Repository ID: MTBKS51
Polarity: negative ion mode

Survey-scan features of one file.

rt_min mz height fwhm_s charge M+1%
0.03 117.938 8.1e0 4 - -
0.08 190.933 1.9e1 10 - -
0.08 206.976 2.0e1 5 - -
0.09 180.911 7.1e0 4 - -
0.10 115.922 5.1e0 6 - -
0.11 469.785 8.1e0 4 - -
0.14 262.864 1.0e1 6 - -
0.14 147.892 5.1e0 6 - -
0.14 162.897 1.6e1 3 - -
0.16 164.898 6.1e0 5 - -
0.18 173.878 1.6e1 4 - -
0.21 146.943 2.2e1 8 - -
0.23 161.898 8.5e0 7 - -
0.26 469.779 1.0e1 3 - -
0.26 152.910 7.1e0 4 - -
0.28 137.011 5.1e1 15 - -
0.28 183.020 1.6e1 9 - -
0.28 134.989 1.3e1 13 - -
0.29 134.994 1.3e1 10 - -
0.29 160.897 1.0e1 8 - -
0.29 101.950 6.4e0 4 - -
0.34 159.901 1.1e1 8 - -
0.35 190.934 1.7e1 5 - -
0.35 217.857 8.1e0 4 - -
0.37 146.942 1.8e1 3 - -
0.38 352.855 9.0e0 7 - -
0.38 115.922 6.1e0 6 - -
0.39 206.980 2.2e1 3 - -
0.39 262.867 1.1e1 6 - -
0.39 178.848 7.1e0 4 - -
0.39 164.894 5.1e0 5 - -
0.41 469.759 5.1e0 5 - -
0.41 137.011 4.5e1 22 - -
0.41 162.983 1.5e1 6 - -
0.42 307.867 7.1e0 5 - -
0.44 164.899 1.3e1 3 - -
0.45 218.877 1.0e1 5 - -
0.46 183.021 1.5e1 8 - -
0.46 210.950 9.1e0 9 - -
0.46 263.873 9.1e0 4 - -
0.47 146.943 2.1e1 11 - -
0.47 165.909 5.1e0 4 - -
0.50 116.930 2.5e1 13 - -
0.50 136.914 6.1e0 4 - -
0.51 162.898 1.8e1 6 - -
0.52 190.937 1.3e1 4 - -
0.52 162.991 1.3e1 5 - -
0.52 180.903 1.0e1 6 - -
0.52 164.901 6.7e0 8 - -
0.52 159.898 6.1e0 7 - -
0.54 174.882 7.1e0 6 - -
0.56 160.896 9.8e0 3 - -
0.56 152.900 6.1e0 5 - -
0.57 206.981 2.5e1 4 - -
0.57 134.990 1.7e1 6 - -
0.57 103.923 1.2e1 13 - -
0.58 217.863 6.3e0 6 - -
0.59 229.017 6.1e0 7 - -
0.61 145.935 9.1e0 4 - -
0.61 469.801 8.1e0 3 - -
0.63 102.949 2.3e1 2 - -
0.63 150.921 8.1e0 3 - -
0.63 173.875 1.4e1 8 - -
0.64 352.855 6.1e0 6 - -
0.65 102.952 2.8e1 3 - -
0.65 116.931 2.1e1 7 - -
0.65 206.979 2.0e1 5 - -
0.65 178.977 1.8e1 3 - -
0.65 115.921 6.1e0 3 - -
0.66 134.991 2.6e1 4 - -
0.69 231.920 1.4e1 2 - -
0.71 729.884 7.1e1 4 - -
0.71 974.824 6.2e1 3 - -
0.71 635.857 4.5e1 4 - -
0.71 894.790 4.1e1 3 - -
0.71 428.915 3.8e1 4 - -
0.71 893.788 3.5e1 3 - -
0.71 434.873 3.0e1 3 - -
0.72 548.852 7.5e1 3 - -
0.72 990.800 7.3e1 2 - -
0.72 426.917 6.4e1 4 - -
0.72 1007.770 3.9e1 3 - -
0.72 556.871 3.7e1 3 - -
0.72 536.866 2.7e1 3 - -
0.72 644.846 1.6e1 2 - -
0.72 1136.719 1.5e1 4 - -
0.73 859.849 7.3e1 3 - -
0.73 778.811 6.0e1 3 - -
0.73 1005.775 4.8e1 3 - -
0.73 891.789 4.7e1 3 - -
0.73 845.844 4.0e1 3 - -
0.73 118.968 3.1e1 2 - -
0.74 116.989 7.7e1 5 - -
0.74 146.963 7.6e1 5 - -
0.74 115.992 6.1e1 4 - -
0.74 886.740 9.1e0 3 - -
0.85 368.833 7.1e1 5 - -
0.85 353.798 5.3e1 2 - -
0.87 102.060 3.8e1 4 - -
0.87 105.022 1.3e1 3 - -
0.88 107.996 7.2e1 5 - -
0.88 175.048 6.2e1 4 - -
0.89 154.001 3.1e1 4 - -
0.89 367.113 2.1e1 2 - -
0.89 315.860 1.0e1 3 - -
0.90 299.034 4.5e1 3 - -
0.90 504.754 6.4e1 4 - -
0.90 135.033 2.8e1 2 - -
0.92 700.980 5.6e1 5 - -
0.92 549.054 3.8e1 10 - -
0.93 535.046 6.9e1 7 - -
0.94 535.036 5.7e1 14 - -
0.95 290.989 7.5e1 2 - -
0.95 274.993 7.5e1 2 - -
0.95 1269.093 7.3e1 3 - -
0.95 1021.222 7.3e1 2 - -
0.95 426.035 7.3e1 3 - -
0.95 1235.160 7.1e1 3 - -
0.95 476.008 6.6e1 3 - -
0.95 495.977 4.2e1 5 - -
0.96 657.083 7.5e1 3 - -
0.96 323.033 7.3e1 4 - -
0.96 377.680 4.6e1 3 - -
0.96 526.923 4.6e1 9 - -
0.96 451.978 4.2e1 5 - -
0.96 627.912 3.0e1 9 - -
0.96 974.966 5.8e1 4 - -
0.96 491.989 4.5e1 8 - -
0.97 760.074 6.8e1 4 - -
0.97 1108.906 3.1e1 4 - -
0.98 362.720 4.5e1 7 - -
0.98 1062.889 3.9e1 5 1 52
0.99 685.852 6.8e1 4 - -
0.99 318.742 6.8e1 3 - -
0.99 333.064 2.6e1 4 - -
1.00 693.889 5.1e1 3 - -
1.01 783.812 6.0e1 6 1 35
1.01 559.958 2.6e1 3 - -
1.01 504.755 2.2e1 3 - -
1.01 783.824 7.0e1 5 - -
1.01 406.766 2.4e1 5 - -
1.02 549.916 5.5e1 6 - -
1.02 173.014 2.8e1 8 - -
1.03 383.774 3.3e1 7 - -
1.03 821.752 2.5e1 5 - -
1.03 325.909 1.5e1 3 - -
1.04 964.910 2.0e1 2 - -
1.04 493.000 1.9e1 4 - -
1.04 456.009 1.7e1 3 - -
1.04 345.818 1.5e1 3 - -
1.05 384.781 2.8e1 5 - -
1.05 617.969 1.9e1 5 - -
1.05 167.888 1.2e1 3 - -
1.05 535.927 1.1e1 5 - -
1.06 247.849 5.4e1 9 - -
1.06 700.805 2.9e1 7 - -
1.06 274.989 1.7e1 5 - -
1.06 585.978 1.5e1 5 - -
1.07 379.043 6.6e1 5 - -
1.07 168.888 1.9e1 6 - -
1.07 377.833 1.7e1 5 - -
1.07 421.724 1.6e1 3 - -
1.08 286.809 4.3e1 10 - -
1.08 526.915 2.8e1 3 - -
1.08 168.895 1.9e1 4 - -
1.08 461.838 1.7e1 5 - -
1.08 376.667 1.3e1 4 - -
1.08 176.031 1.2e1 5 - -
1.09 380.034 2.8e1 3 - -
1.09 145.017 1.6e1 4 - -
1.09 618.972 1.2e1 4 - -
1.10 323.039 2.9e1 5 - -
1.10 631.896 1.3e1 4 - -
1.10 183.014 1.2e1 2 - -
1.11 152.903 2.0e1 6 - -
1.11 700.826 1.3e1 4 - -
1.12 590.028 3.4e1 4 - -
1.13 152.899 2.5e1 7 - -
1.13 474.959 1.2e1 4 - -
1.14 601.131 4.7e1 5 1 23
1.14 721.082 2.8e1 5 - -
1.14 116.931 1.8e1 19 - -
1.15 324.905 1.6e1 7 - -
1.16 177.035 8.1e0 5 - -
1.17 436.043 3.1e1 4 - -
1.17 254.086 3.0e1 2 - -
1.18 338.073 2.7e1 3 - -
1.18 346.039 2.2e1 6 - -
1.18 111.011 1.0e1 7 - -
1.18 137.011 4.0e1 11 - -
1.19 323.034 2.0e1 3 - -
1.19 228.949 8.1e0 6 - -
1.20 358.992 7.1e1 7 - -
1.20 417.952 3.0e1 5 - -
1.20 326.921 2.6e1 4 - -
1.20 631.850 1.4e1 5 - -
1.20 273.100 1.1e1 4 - -
1.20 608.876 7.1e0 4 - -
1.21 307.080 4.6e1 6 - -
1.21 403.968 3.0e1 4 - -
